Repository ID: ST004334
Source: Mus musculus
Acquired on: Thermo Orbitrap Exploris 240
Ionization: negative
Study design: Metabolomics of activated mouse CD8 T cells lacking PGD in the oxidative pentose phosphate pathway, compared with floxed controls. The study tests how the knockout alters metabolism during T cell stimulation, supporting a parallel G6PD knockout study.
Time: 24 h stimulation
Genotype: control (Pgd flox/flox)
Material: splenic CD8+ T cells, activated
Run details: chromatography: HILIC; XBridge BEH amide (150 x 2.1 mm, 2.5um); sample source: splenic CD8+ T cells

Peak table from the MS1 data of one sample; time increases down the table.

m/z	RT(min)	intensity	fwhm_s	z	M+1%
914.534	2.30	1.4e5	5	-	-
162.940	2.30	1.4e5	19	-	-
251.890	2.30	1.3e5	14	-	-
434.308	2.30	1.2e5	9	-	-
749.248	2.30	1.1e5	5	-	-
644.241	2.30	1.0e5	5	-	-
182.046	2.32	7.2e5	8	-	-
156.963	2.32	6.2e5	27	-	-
271.228	2.32	6.0e5	4	-	-
672.293	2.32	5.9e5	6	1	51
894.207	2.32	5.7e5	5	1	76
718.316	2.32	5.4e5	11	1	35
167.038	2.32	4.3e5	4	-	-
703.299	2.32	4.1e5	7	1	48
497.457	2.32	3.2e5	4	-	-
675.268	2.32	2.9e5	6	1	32
343.226	2.32	2.7e5	7	-	-
750.305	2.32	2.6e5	7	-	-
510.130	2.32	2.5e5	4	-	-
341.002	2.32	2.2e5	11	-	-
725.248	2.32	2.1e5	6	-	-
312.291	2.32	2.1e5	5	-	-
868.513	2.32	2.0e5	5	-	-
722.275	2.32	1.9e5	5	-	-
251.202	2.32	1.5e5	8	-	-
301.238	2.32	1.5e5	5	-	-
357.936	2.32	1.4e5	9	-	-
735.289	2.32	1.2e5	5	-	-
654.284	2.32	1.2e5	5	-	-
165.021	2.32	8.3e4	20	-	-
716.318	2.32	7.5e4	7	-	-
71.014	2.32	5.3e4	8	-	-
483.441	2.33	5.7e5	3	-	-
243.899	2.33	3.1e5	17	-	-
734.311	2.33	2.9e5	6	-	-
277.181	2.33	2.6e5	5	-	-
337.237	2.33	1.4e5	6	-	-
319.076	2.33	7.4e4	4	-	-
695.312	2.35	4.4e5	7	1	32
225.186	2.35	2.7e5	6	-	-
